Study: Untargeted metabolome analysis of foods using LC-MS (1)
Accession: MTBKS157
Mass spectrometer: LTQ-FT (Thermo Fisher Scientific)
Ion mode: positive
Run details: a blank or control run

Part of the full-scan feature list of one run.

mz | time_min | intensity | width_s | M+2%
249.206 | 6.74 | 4.4e3 | 26 | -
613.805 | 6.81 | 3.8e3 | 13 | -
789.174 | 6.85 | 3.2e3 | 15 | -
789.154 | 6.95 | 3.8e3 | 51 | -
552.417 | 6.98 | 3.3e3 | 21 | -
199.987 | 7.13 | 3.9e3 | 49 | -
613.810 | 7.13 | 3.1e3 | 15 | -
392.287 | 7.19 | 4.6e3 | 281 | -
249.206 | 7.19 | 4.5e3 | 42 | -
552.410 | 7.19 | 3.3e3 | 19 | -
690.500 | 7.23 | 4.3e3 | 36 | -
613.784 | 7.23 | 3.9e3 | 19 | -
690.523 | 7.41 | 5.4e3 | 17 | -
613.806 | 7.41 | 5.3e3 | 21 | -
789.174 | 7.41 | 3.5e3 | 34 | -
227.982 | 7.44 | 4.0e3 | 19 | -
325.210 | 7.44 | 3.1e3 | 19 | -
394.590 | 7.44 | 3.0e3 | 23 | -
552.432 | 7.55 | 3.2e3 | 26 | -
613.813 | 7.66 | 4.9e3 | 41 | -
613.832 | 7.69 | 4.0e3 | 28 | -
690.536 | 7.73 | 4.8e3 | 36 | -
789.188 | 7.83 | 4.2e3 | 23 | -
552.441 | 7.83 | 3.6e3 | 19 | -
394.603 | 7.83 | 3.2e3 | 21 | -
424.956 | 7.86 | 3.0e3 | 21 | -
690.550 | 7.90 | 5.6e3 | 19 | -
249.206 | 7.90 | 4.1e3 | 84 | -
227.982 | 7.90 | 3.6e3 | 41 | -
613.822 | 7.94 | 5.6e3 | 19 | -
394.585 | 8.05 | 3.1e3 | 15 | -
690.519 | 8.12 | 5.5e3 | 26 | -
613.798 | 8.12 | 5.4e3 | 20 | -
789.159 | 8.12 | 4.1e3 | 22 | -
199.988 | 8.15 | 3.6e3 | 39 | -
613.807 | 8.23 | 4.3e3 | 11 | -
690.510 | 8.37 | 5.3e3 | 17 | -
1380.963 | 8.37 | 2.9e3 | 22 | -
552.416 | 8.48 | 3.5e3 | 15 | -
199.987 | 8.52 | 3.1e3 | 35 | -
690.504 | 8.56 | 5.1e3 | 13 | -
613.789 | 8.56 | 5.0e3 | 24 | -
789.146 | 8.56 | 3.8e3 | 26 | -
552.437 | 8.74 | 3.3e3 | 38 | -
613.817 | 8.77 | 4.8e3 | 38 | -
325.210 | 9.02 | 3.0e3 | 30 | -
690.536 | 9.16 | 4.1e3 | 13 | -
690.511 | 9.20 | 4.3e3 | 15 | -
613.793 | 9.20 | 4.0e3 | 17 | -
613.803 | 9.23 | 5.3e3 | 21 | -
789.162 | 9.23 | 4.0e3 | 21 | -
690.523 | 9.31 | 5.1e3 | 15 | -
613.782 | 9.31 | 3.5e3 | 9 | -
424.942 | 9.34 | 3.2e3 | 15 | -
199.987 | 9.38 | 4.5e3 | 38 | -
242.035 | 9.38 | 3.5e3 | 14 | -
690.543 | 9.41 | 5.9e3 | 8 | -
613.819 | 9.41 | 5.8e3 | 10 | -
789.188 | 9.41 | 4.3e3 | 8 | -
552.438 | 9.41 | 3.8e3 | 14 | -
1381.031 | 9.41 | 3.2e3 | 51 | -
424.954 | 9.41 | 2.9e3 | 60 | -
613.835 | 9.48 | 4.5e3 | 12 | -
552.453 | 9.48 | 3.3e3 | 16 | -
325.210 | 9.48 | 3.1e3 | 21 | -
690.556 | 9.54 | 5.2e3 | 14 | -
227.983 | 9.64 | 3.5e3 | 64 | -
249.206 | 9.68 | 3.7e3 | 70 | -
613.803 | 9.88 | 4.6e3 | 20 | -
199.988 | 9.88 | 3.0e3 | 31 | -
325.210 | 9.91 | 3.1e3 | 18 | -
789.202 | 9.98 | 4.0e3 | 12 | -
690.561 | 10.01 | 4.8e3 | 10 | -
613.833 | 10.01 | 4.6e3 | 18 | -
436.341 | 10.12 | 4.5e3 | 161 | -
199.987 | 10.12 | 2.9e3 | 26 | -
613.813 | 10.15 | 4.9e3 | 44 | -
325.210 | 10.22 | 3.0e3 | 8 | -
552.451 | 10.31 | 3.1e3 | 34 | -
199.988 | 10.31 | 3.0e3 | 20 | -
690.553 | 10.35 | 4.5e3 | 24 | -
789.205 | 10.35 | 3.3e3 | 20 | -
325.210 | 10.41 | 3.1e3 | 24 | -
271.188 | 10.48 | 3.0e3 | 10 | -
613.829 | 10.58 | 4.6e3 | 24 | -
552.442 | 10.58 | 3.0e3 | 16 | -
613.809 | 10.64 | 3.7e3 | 12 | -
613.799 | 10.68 | 3.6e3 | 14 | -
789.162 | 10.68 | 3.0e3 | 12 | -
690.523 | 10.71 | 3.9e3 | 10 | -
249.206 | 10.71 | 3.8e3 | 90 | -
436.341 | 10.75 | 3.9e3 | 18 | -
789.189 | 10.81 | 3.4e3 | 32 | -
613.819 | 10.84 | 4.5e3 | 22 | -
199.987 | 10.84 | 3.2e3 | 22 | -
552.432 | 10.84 | 3.0e3 | 38 | -
227.982 | 10.91 | 2.9e3 | 86 | -
199.988 | 10.94 | 4.5e3 | 57 | -
227.983 | 10.94 | 4.3e3 | 81 | -
690.536 | 11.01 | 5.2e3 | 30 | -
613.809 | 11.01 | 4.9e3 | 18 | -
789.177 | 11.01 | 3.9e3 | 33 | -
436.341 | 11.08 | 3.7e3 | 12 | -
325.210 | 11.08 | 3.0e3 | 30 | -
613.821 | 11.18 | 5.1e3 | 12 | -
552.442 | 11.18 | 3.3e3 | 10 | -
789.168 | 11.25 | 3.5e3 | 21 | -
690.518 | 11.28 | 4.9e3 | 21 | -
325.210 | 11.28 | 3.0e3 | 27 | -
613.790 | 11.32 | 4.5e3 | 16 | -
552.411 | 11.32 | 3.1e3 | 12 | -
789.152 | 11.39 | 3.6e3 | 18 | -
552.418 | 11.39 | 3.0e3 | 23 | -
690.530 | 11.45 | 5.3e3 | 12 | -
613.809 | 11.45 | 4.8e3 | 12 | -
552.430 | 11.45 | 3.1e3 | 12 | -
690.559 | 11.62 | 4.5e3 | 13 | -
789.206 | 11.62 | 3.4e3 | 13 | -
613.822 | 11.66 | 4.5e3 | 31 | -
552.443 | 11.69 | 3.2e3 | 27 | -
613.800 | 11.73 | 4.8e3 | 6 | -
690.521 | 11.73 | 4.8e3 | 11 | -
552.421 | 11.73 | 3.0e3 | 11 | -
690.547 | 11.87 | 5.0e3 | 44 | -
613.822 | 11.87 | 5.0e3 | 23 | -
249.206 | 11.87 | 3.7e3 | 33 | -
789.194 | 11.87 | 3.6e3 | 31 | -
690.528 | 12.22 | 4.8e3 | 13 | -
227.983 | 12.22 | 4.4e3 | 22 | -
613.810 | 12.22 | 4.0e3 | 17 | -
199.988 | 12.22 | 4.0e3 | 54 | -
789.170 | 12.22 | 3.4e3 | 13 | -
613.803 | 12.26 | 4.5e3 | 11 | -
392.287 | 12.26 | 4.1e3 | 139 | -
552.426 | 12.26 | 3.1e3 | 11 | -
613.824 | 12.41 | 4.8e3 | 20 | -
690.547 | 12.48 | 4.9e3 | 33 | -
789.199 | 12.48 | 3.3e3 | 11 | -
325.210 | 12.52 | 3.3e3 | 60 | -
227.982 | 12.66 | 4.5e3 | 22 | -
613.817 | 12.70 | 4.9e3 | 11 | -
199.988 | 12.81 | 5.8e3 | 13 | -
690.565 | 12.81 | 4.6e3 | 13 | -
325.210 | 12.81 | 3.1e3 | 26 | -
690.573 | 12.84 | 4.7e3 | 16 | -
789.209 | 12.88 | 3.6e3 | 38 | -
613.836 | 12.92 | 4.6e3 | 18 | -
690.584 | 12.95 | 4.6e3 | 9 | -
613.855 | 12.95 | 4.5e3 | 16 | -
242.035 | 12.95 | 3.2e3 | 44 | -
690.540 | 12.99 | 3.7e3 | 9 | -
613.814 | 12.99 | 3.4e3 | 16 | -
613.835 | 13.14 | 4.4e3 | 13 | -
690.553 | 13.18 | 5.0e3 | 26 | -
613.823 | 13.21 | 4.4e3 | 22 | -
436.341 | 13.25 | 4.1e3 | 131 | -
249.206 | 13.25 | 3.3e3 | 99 | -
227.983 | 13.28 | 3.0e3 | 46 | -
613.859 | 13.43 | 3.3e3 | 23 | -
552.454 | 13.46 | 5.1e3 | 19 | -
242.022 | 13.46 | 3.3e3 | 10 | -
789.217 | 13.50 | 5.7e3 | 19 | -
516.971 | 13.50 | 4.9e3 | 1298 | -
552.460 | 13.50 | 4.4e3 | 27 | -
1381.085 | 13.50 | 4.3e3 | 17 | -
182.984 | 13.50 | 4.3e3 | 18 | -
394.615 | 13.50 | 4.0e3 | 16 | -
232.014 | 13.50 | 3.8e3 | 8 | -
424.969 | 13.50 | 3.7e3 | 10 | -
481.132 | 13.50 | 3.6e3 | 212 | -
519.210 | 13.53 | 6.1e3 | 1302 | -
460.381 | 13.53 | 3.1e3 | 10 | -
613.843 | 13.57 | 6.8e3 | 35 | -
483.720 | 13.57 | 3.0e3 | 744 | -
424.974 | 13.57 | 2.9e3 | 18 | -
436.341 | 13.60 | 5.2e3 | 51 | -
224.010 | 13.60 | 3.6e3 | 25 | -
613.851 | 13.63 | 6.3e3 | 16 | -
690.580 | 13.63 | 6.3e3 | 14 | -
789.230 | 13.63 | 4.8e3 | 10 | -
182.985 | 13.63 | 3.9e3 | 38 | -
552.467 | 13.63 | 3.7e3 | 10 | -
394.625 | 13.63 | 3.0e3 | 25 | -
224.011 | 13.67 | 6.0e3 | 16 | -
690.590 | 13.67 | 4.2e3 | 10 | -
690.556 | 13.73 | 6.6e3 | 23 | -
613.830 | 13.73 | 6.0e3 | 21 | -
789.203 | 13.73 | 4.9e3 | 26 | -
552.446 | 13.73 | 3.6e3 | 12 | -
182.984 | 13.73 | 3.2e3 | 33 | -
1381.065 | 13.73 | 3.2e3 | 19 | -
424.962 | 13.73 | 3.1e3 | 20 | -
424.968 | 13.77 | 2.9e3 | 14 | -
552.453 | 13.80 | 3.6e3 | 35 | -
325.210 | 14.02 | 3.1e3 | 16 | -
690.576 | 14.06 | 4.7e3 | 11 | -
789.227 | 14.06 | 3.4e3 | 16 | -
249.206 | 14.06 | 3.3e3 | 50 | -
552.460 | 14.20 | 3.1e3 | 11 | -
392.287 | 14.24 | 4.8e3 | 207 | -
